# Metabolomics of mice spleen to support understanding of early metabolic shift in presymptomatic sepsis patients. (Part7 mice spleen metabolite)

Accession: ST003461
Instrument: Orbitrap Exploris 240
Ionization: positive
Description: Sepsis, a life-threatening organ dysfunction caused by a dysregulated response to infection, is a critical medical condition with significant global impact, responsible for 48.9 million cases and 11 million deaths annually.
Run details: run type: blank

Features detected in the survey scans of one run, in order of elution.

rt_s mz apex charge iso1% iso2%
766 320.920 5.4e4 - - -
766 584.473 3.6e5 1 42 -
766 200.165 7.2e4 - - -
766 127.075 6.9e4 - - -
766 267.268 6.6e4 - - -
766 245.051 6.0e4 - - -
766 701.410 5.9e4 - - -
767 183.174 7.7e4 - - -
767 297.242 7.5e4 - - -
767 313.310 6.8e4 - - -
767 632.277 6.6e4 - - -
767 152.969 6.4e4 - - -
767 199.133 6.1e4 - - -
767 489.315 5.7e4 - - -
767 670.232 5.6e4 - - -
767 155.047 4.8e4 - - -
768 543.842 8.8e4 - - -
768 291.195 7.3e4 - - -
768 253.143 7.3e4 - - -
768 716.437 7.1e4 - - -
768 218.211 6.5e4 - - -
768 220.935 6.5e4 - - -
768 760.463 6.3e4 - - -
768 104.071 5.9e4 - - -
768 337.932 5.3e4 - - -
768 380.337 5.3e4 - - -
768 135.080 5.1e4 - - -
768 285.221 1.3e5 - - -
768 268.227 6.2e4 - - -
768 153.127 5.8e4 - - -
769 103.050 7.5e4 - - -
769 631.392 7.4e4 2 83 -
769 625.588 6.6e4 - - -
769 326.147 6.1e4 - - -
769 133.959 5.8e4 - - -
769 192.008 5.8e4 - - -
769 163.148 5.0e4 - - -
770 518.812 7.3e4 - - -
770 148.097 6.8e4 - - -
770 573.358 6.7e4 - - -
770 343.296 6.6e4 - - -
770 470.812 6.4e4 - - -
770 278.246 5.8e4 - - -
770 211.144 5.3e4 - - -
770 477.301 8.8e4 - - -
770 190.988 7.9e4 - - -
770 653.407 7.8e4 - - -
770 132.102 6.0e4 - - -
770 330.009 5.6e4 - - -
771 491.309 9.6e4 - - -
771 494.173 7.9e4 - - -
771 285.206 5.6e4 - - -
771 142.123 5.4e4 - - -
771 237.148 4.4e4 - - -
772 445.120 1.0e5 - - -
772 113.096 7.7e4 - - -
772 521.829 7.6e4 - - -
772 237.221 6.7e4 - - -
772 144.102 6.5e4 - - -
772 185.154 5.9e4 - - -
772 207.138 5.7e4 - - -
772 141.001 5.2e4 - - -
772 538.539 4.8e4 - - -
772 287.269 6.3e4 - - -
772 215.164 5.7e4 - - -
773 127.112 6.7e4 - - -
773 230.183 6.1e4 - - -
773 233.175 6.1e4 - - -
774 365.303 7.3e4 - - -
774 700.261 6.4e4 - - -
774 361.222 6.0e4 - - -
774 152.107 4.8e4 - - -
774 402.358 7.0e4 - - -
774 288.290 6.1e4 - - -
775 452.395 3.5e5 1 26 -
775 304.261 3.2e5 - - -
775 619.527 8.3e4 - - -
775 315.134 7.8e4 - - -
775 143.070 7.7e4 - - -
775 229.143 6.9e4 - - -
775 89.964 6.5e4 - - -
775 331.889 6.4e4 - - -
775 153.127 6.4e4 - - -
775 614.484 6.3e4 - - -
775 469.329 6.0e4 - - -
776 337.932 6.6e4 - - -
776 380.337 5.8e4 - - -
776 200.165 5.5e4 - - -
776 434.852 8.2e4 - - -
776 246.178 8.2e4 - - -
776 197.154 8.0e4 - - -
776 701.410 6.4e4 - - -
776 168.102 6.2e4 - - -
776 543.842 4.9e4 - - -
777 70.073 7.1e4 - - -
777 135.969 6.7e4 - - -
777 199.133 6.6e4 - - -
777 114.066 6.3e4 - - -
777 193.159 6.2e4 - - -
777 268.227 6.1e4 - - -
777 181.987 6.0e4 - - -
777 187.096 5.6e4 - - -
778 532.710 6.7e4 - - -
778 127.112 6.3e4 - - -
778 391.342 5.9e4 - - -
778 549.507 5.6e4 - - -
778 408.368 1.4e5 - - -
778 187.133 8.1e4 - - -
778 326.147 6.1e4 - - -
778 253.946 5.7e4 - - -
778 257.267 5.6e4 - - -
779 469.295 6.7e4 - - -
779 719.703 6.6e4 - - -
779 320.920 6.6e4 - - -
779 221.154 5.7e4 - - -
780 579.361 8.4e4 - - -
780 257.248 8.2e4 - - -
780 489.314 8.0e4 - - -
780 129.048 5.8e4 - - -
780 239.237 1.5e5 - - -
780 374.307 1.1e5 - - -
780 565.855 7.5e4 - - -
780 135.102 7.5e4 - - -
780 144.102 6.5e4 - - -
780 143.107 6.1e4 - - -
780 431.777 5.9e4 - - -
780 225.185 5.9e4 - - -
781 481.891 6.7e4 - - -
781 760.580 6.2e4 - - -
781 184.133 6.1e4 - - -
782 362.327 1.7e5 - - -
782 543.842 8.3e4 - - -
782 85.101 7.8e4 - - -
782 573.860 6.0e4 - - -
782 152.969 5.9e4 - - -
782 397.272 6.6e4 - - -
783 270.279 1.2e5 - - -
783 672.411 5.5e4 - - -
784 584.473 2.0e5 1 48 -
784 439.204 8.8e4 - - -
784 415.211 8.3e4 - - -
784 150.112 7.7e4 - - -
784 207.138 5.8e4 - - -
784 163.075 8.5e4 - - -
784 218.212 5.9e4 - - -
784 233.175 5.6e4 - - -
785 97.101 7.3e4 - - -
785 246.243 6.4e4 - - -
785 197.117 6.3e4 - - -
785 96.044 6.3e4 - - -
785 114.055 5.2e4 - - -
785 210.110 4.7e4 - - -
785 551.345 7.4e4 - - -
785 177.956 7.2e4 - - -
785 469.329 6.6e4 - - -
785 229.143 6.6e4 - - -
785 278.246 5.7e4 - - -
785 230.183 5.0e4 - - -
786 540.447 2.6e5 1 30 -
786 139.075 8.3e4 - - -
786 716.553 8.0e4 - - -
786 300.290 7.6e4 - - -
786 522.753 6.0e4 - - -
786 185.154 5.6e4 - - -
787 131.070 7.9e4 - - -
787 471.796 7.0e4 - - -
787 267.268 5.4e4 - - -
787 470.812 8.5e4 - - -
787 326.147 6.5e4 - - -
787 183.174 6.5e4 - - -
787 180.102 5.8e4 - - -
787 256.300 5.5e4 - - -
788 672.526 1.5e5 - - -
788 127.112 7.9e4 - - -
788 429.369 7.6e4 - - -
788 573.357 7.1e4 - - -
788 481.890 6.2e4 - - -
788 141.001 5.9e4 - - -
789 144.983 7.9e4 - - -
789 684.203 6.8e4 - - -
789 804.489 6.0e4 - - -
789 135.117 7.9e4 - - -
789 653.407 7.4e4 - - -
789 631.895 6.2e4 - - -
789 207.174 5.5e4 - - -
790 497.424 7.0e4 - - -
790 595.372 6.2e4 - - -
790 549.507 6.2e4 - - -
790 129.048 5.9e4 - - -
790 268.227 5.9e4 - - -
790 522.597 5.5e4 - - -
790 75.100 4.7e4 - - -
791 127.075 8.4e4 - - -
791 673.529 7.1e4 - - -
791 113.096 6.9e4 - - -
791 253.946 5.6e4 - - -
791 700.261 5.1e4 - - -
791 337.272 7.4e4 - - -
791 448.350 6.1e4 - - -
792 628.499 1.8e5 1 43 -
